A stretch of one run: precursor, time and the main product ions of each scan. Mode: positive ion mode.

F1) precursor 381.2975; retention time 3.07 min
DOMINANT [>50%]: 381.2965. MINOR [<15%]: 321.2099	323.2292	196.1274	195.1108	321.2790	57.0699.

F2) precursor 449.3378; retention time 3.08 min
DOMINANT [>50%]: 389.2589	367.2824. INTERMEDIATE [15-50%]: 243.0189	147.0183	414.3515	104.9933	213.0083	417.1551. MINOR [<15%]: 59.0666	135.0778	389.2186	329.2180	117.0131	149.0395	432.1782.

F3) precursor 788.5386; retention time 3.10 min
DOMINANT [>50%]: 788.5390. MINOR [<15%]: 184.0728	770.5338	629.4723	647.4891	752.4792	668.5235	688.4415	611.4763	443.2661	728.5654	728.3959	727.4457.

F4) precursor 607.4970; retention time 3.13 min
DOMINANT [>50%]: 323.2272	607.4982. INTERMEDIATE [15-50%]: 431.3865. MINOR [<15%]: 165.0906.

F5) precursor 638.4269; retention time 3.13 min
DOMINANT [>50%]: 638.4252. MINOR [<15%]: 59.0634	621.3183	582.2482	616.1655	579.1497	339.2920	367.2877	621.3350	581.2592	293.2117	594.1638	578.3687	294.2083.

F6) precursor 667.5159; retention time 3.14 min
DOMINANT [>50%]: 667.5193	323.2263. INTERMEDIATE [15-50%]: 607.4988	309.2111. MINOR [<15%]: 383.2489.

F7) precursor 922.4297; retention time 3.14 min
DOMINANT [>50%]: 922.4299	638.1597. MINOR [<15%]: 594.1666	656.1695	521.1411.

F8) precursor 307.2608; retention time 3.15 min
DOMINANT [>50%]: 307.2574. MINOR [<15%]: 149.0949	247.0570	247.0781	208.1768	187.0373	59.0657.

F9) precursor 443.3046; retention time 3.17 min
DOMINANT [>50%]: 323.2264. INTERMEDIATE [15-50%]: 309.2122	383.2480. MINOR [<15%]: 383.2864	341.2384.

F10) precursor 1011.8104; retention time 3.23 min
DOMINANT [>50%]: 1011.8073	667.5195. MINOR [<15%]: 727.5400	309.2115	951.7917	653.4994	383.2501	635.4897.

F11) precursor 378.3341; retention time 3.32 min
DOMINANT [>50%]: 378.3319. INTERMEDIATE [15-50%]: 256.9651	284.9707	327.0617	279.0954. MINOR [<15%]: 297.0257	294.1526	257.9665	100.1109	361.1908	135.0820	297.0025	279.0822	81.0753	179.1055	179.1244	343.1991	59.0636	149.0196.

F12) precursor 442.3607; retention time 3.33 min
DOMINANT [>50%]: 425.3188	407.3521	425.3672. INTERMEDIATE [15-50%]: 151.0782	323.2225	322.2204	424.3540	325.2634	407.4000	382.2578	88.1143	407.3117. MINOR [<15%]: 169.0892	375.3354	256.1719	109.0632	127.0744	425.2484	407.2861	100.1188	365.2162	130.0777.

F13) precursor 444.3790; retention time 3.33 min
DOMINANT [>50%]: 324.2327	399.2508	323.2225. INTERMEDIATE [15-50%]: 59.0664	185.1161	427.3728	315.1875	384.2832	323.2061	165.0883. MINOR [<15%]: 132.1394	427.3042	426.3565.

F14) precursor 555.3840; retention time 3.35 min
DOMINANT [>50%]: 425.3209	537.3760. INTERMEDIATE [15-50%]: 372.1018	348.2921	497.2748	538.3928	495.2295. MINOR [<15%]: 435.2238	59.0635	356.0692	494.2746	497.2484	223.0689	497.3514	355.2607	277.2530	259.2439	371.1091	355.0809	538.1537	495.1837	446.1167.

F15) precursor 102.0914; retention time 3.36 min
DOMINANT [>50%]: 60.0478	102.0933. INTERMEDIATE [15-50%]: 60.0846. MINOR [<15%]: 58.0682	74.0993.

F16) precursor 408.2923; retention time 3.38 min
DOMINANT [>50%]: 149.0238	408.2946	391.2871. MINOR [<15%]: 136.0450	167.0330	279.1580	349.2447	121.1020	149.1336	217.1956	273.2597	261.1451	81.0707	135.1190	71.0881	163.1478	123.1176	191.1766	205.1987	95.0863	57.0772	137.1314.

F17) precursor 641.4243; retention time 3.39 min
DOMINANT [>50%]: 219.1737	641.4262. MINOR [<15%]: 624.4074	203.1419.

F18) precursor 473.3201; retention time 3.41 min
DOMINANT [>50%]: 473.3250. INTERMEDIATE [15-50%]: 413.2711. MINOR [<15%]: 59.0619	413.2531	324.3269	143.1532.

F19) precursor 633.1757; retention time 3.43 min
DOMINANT [>50%]: 633.1780	616.1721. INTERMEDIATE [15-50%]: 571.1777	498.1507	556.1616	560.1561. MINOR [<15%]: 615.1744	573.1577	557.1771	605.2041	499.1404	555.1490	575.3821	618.1465	501.1363	592.1665	589.1685	527.1827	513.1481	600.1393.

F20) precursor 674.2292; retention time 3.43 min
DOMINANT [>50%]: 614.1802	616.1750. INTERMEDIATE [15-50%]: 674.2269. MINOR [<15%]: 638.1585	549.0185	557.1734	615.1831	555.1688	612.4661.

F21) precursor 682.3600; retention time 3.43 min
DOMINANT [>50%]: 682.3636. INTERMEDIATE [15-50%]: 637.3369	665.3486	622.1641. MINOR [<15%]: 578.1972	622.2001	531.2686	622.1874	498.1576	622.3295	617.1784	496.1351	119.0838	133.0642	341.0188.

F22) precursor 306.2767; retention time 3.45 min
DOMINANT [>50%]: 306.2758. INTERMEDIATE [15-50%]: 88.1139. MINOR [<15%]: 113.0603	219.1747	223.1245	246.0340	163.0825.

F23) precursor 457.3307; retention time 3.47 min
DOMINANT [>50%]: 457.3330. INTERMEDIATE [15-50%]: 397.2935	345.9327. MINOR [<15%]: 323.2328	397.2675	173.0388	337.2385	285.1639	85.0370	85.0262	71.0874.

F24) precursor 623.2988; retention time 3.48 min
DOMINANT [>50%]: 623.3046. MINOR [<15%]: 482.3586	525.3696	605.1459	233.0777	59.0669	563.3307	540.2367.

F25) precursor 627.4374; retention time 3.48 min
DOMINANT [>50%]: 627.4284. INTERMEDIATE [15-50%]: 439.3398	569.4058. MINOR [<15%]: 616.1761	59.0628	413.2769	531.1195	507.2329	567.1981	493.3725	451.3393	237.1104.

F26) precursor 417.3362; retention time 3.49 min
DOMINANT [>50%]: 135.0833. MINOR [<15%]: 400.2621.

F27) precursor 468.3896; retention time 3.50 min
DOMINANT [>50%]: 468.3849. INTERMEDIATE [15-50%]: 283.1757	451.3671. MINOR [<15%]: 133.0880	433.0922	151.0767	409.3403	349.2396	239.1479	451.3315	111.0459	59.0633	195.1353	89.0656	351.2867	427.3154	169.0923	89.0590	282.2908	265.2496.

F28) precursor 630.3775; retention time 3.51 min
DOMINANT [>50%]: 630.3800. INTERMEDIATE [15-50%]: 531.2728. MINOR [<15%]: 531.2908	119.0854	411.1868	100.1142	532.3351	373.0853	357.0700	570.3740	570.1787	570.2560	569.2639	518.9966	510.2237	504.9927.

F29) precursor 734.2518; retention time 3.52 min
DOMINANT [>50%]: 616.1744. INTERMEDIATE [15-50%]: 638.1589	674.2294. MINOR [<15%]: 734.2578	594.1743	557.1645	521.1364.

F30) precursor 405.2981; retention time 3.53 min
DOMINANT [>50%]: 405.2955. MINOR [<15%]: 345.1552	123.1142	388.1763.

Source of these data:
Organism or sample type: Mus musculus
Material: liver tissue (pooled)
Treatment: 5% ethanol diet, 10 days
Genotype: control (shLacz adenovirus)
Method: positive mode
Study: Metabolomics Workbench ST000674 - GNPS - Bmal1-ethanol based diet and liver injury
